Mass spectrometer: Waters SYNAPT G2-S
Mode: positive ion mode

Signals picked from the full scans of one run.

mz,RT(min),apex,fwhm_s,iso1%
846.5435,11.11,2.0e3,28,43
617.5095,11.11,1.5e3,24,-
301.1608,11.11,6.3e2,76,-
337.1044,11.11,3.4e2,73,-
764.5178,11.17,1.8e3,20,-
215.1255,11.17,1.6e3,146,-
317.1206,11.17,1.2e3,128,-
825.5379,11.17,1.2e3,28,-
828.5122,11.17,8.7e2,28,-
162.1027,11.17,6.1e2,170,-
691.4835,11.17,3.3e2,36,-
135.0921,11.17,3.1e2,32,-
441.2971,11.24,2.0e3,23,36
179.0640,11.24,1.5e3,148,-
663.4543,11.24,9.8e2,25,-
822.5273,11.24,8.9e2,32,-
742.5154,11.24,8.5e2,41,-
165.1138,11.24,5.9e2,110,-
405.1710,11.24,4.3e2,109,-
123.0920,11.30,1.1e3,175,-
798.5431,11.30,5.6e2,61,-
774.5625,11.30,4.6e2,104,-
158.0967,11.38,7.3e2,170,-
282.2214,11.38,4.0e2,112,-
151.0869,11.38,3.1e2,84,-
724.6044,11.44,1.4e3,20,-
138.1029,11.44,8.9e2,178,-
311.2556,11.44,4.4e2,36,-
239.0890,11.44,3.8e2,32,-
226.1586,11.44,3.6e2,36,-
174.1032,11.44,2.7e2,69,-
544.2658,11.44,2.2e2,25,-
800.5086,11.52,1.5e3,28,-
273.1670,11.52,1.3e3,149,-
701.5301,11.52,1.2e3,23,-
273.0947,11.52,1.1e3,41,-
611.4223,11.52,7.0e2,20,-
817.4968,11.52,6.9e2,36,-
201.0735,11.52,6.4e2,76,-
150.1028,11.52,5.9e2,125,-
243.1207,11.52,5.3e2,128,-
823.5700,11.52,5.1e2,104,-
844.5499,11.52,4.6e2,44,-
144.0810,11.52,4.3e2,104,-
149.0824,11.52,3.4e2,32,-
139.0983,11.52,3.4e2,81,-
331.2091,11.52,3.3e2,71,-
157.0839,11.52,3.2e2,71,-
166.1087,11.52,3.1e2,41,-
180.1130,11.52,3.1e2,32,-
848.5793,11.52,2.7e2,33,-
190.1336,11.52,2.6e2,25,-
173.0788,11.58,1.7e3,136,-
787.5528,11.58,1.5e3,12,71
261.1095,11.58,1.3e3,101,-
213.1103,11.58,7.6e2,142,-
233.0780,11.58,6.1e2,61,-
271.1521,11.58,6.0e2,45,-
176.1183,11.58,5.4e2,28,-
738.6161,11.58,4.0e2,23,-
332.3311,11.58,4.0e2,73,-
745.5468,11.58,3.9e2,36,-
794.5514,11.58,3.8e2,43,-
301.1412,11.58,2.4e2,40,-
796.5254,11.63,1.6e3,32,-
111.0920,11.63,8.4e2,173,-
301.0743,11.63,4.8e2,80,-
231.1216,11.63,4.2e2,80,-
150.1278,11.63,3.9e2,80,-
230.2490,11.63,3.5e2,73,-
108.0811,11.63,3.3e2,76,-
269.2085,11.63,2.9e2,40,-
742.5338,11.63,2.7e2,64,-
666.4937,11.71,1.0e3,23,-
361.1465,11.71,7.4e2,136,-
164.1187,11.71,5.4e2,56,-
787.5814,11.71,4.8e2,51,-
189.1134,11.71,3.2e2,48,-
163.1235,11.71,2.3e2,48,-
655.4696,11.77,1.8e3,16,-
763.5094,11.77,1.4e3,16,-
816.4880,11.77,8.8e2,56,46
689.5150,11.77,7.0e2,28,-
783.4385,11.77,3.5e2,36,-
705.4964,11.77,2.5e2,36,-
800.5185,11.85,2.0e3,40,61
705.4838,11.85,1.4e3,21,46
807.5623,11.85,1.3e3,40,-
767.4605,11.85,8.7e2,21,33
125.0907,11.85,6.1e2,125,-
793.4751,11.91,9.9e2,15,-
828.0405,11.91,8.7e2,20,-
839.5480,11.91,8.3e2,20,-
746.5682,11.91,8.3e2,36,-
333.0934,11.91,5.4e2,109,-
835.6098,11.91,5.3e2,23,-
839.5340,11.91,4.3e2,35,70
775.5616,11.91,4.2e2,20,-
816.5573,11.91,4.2e2,56,-
107.0604,11.91,3.7e2,48,-
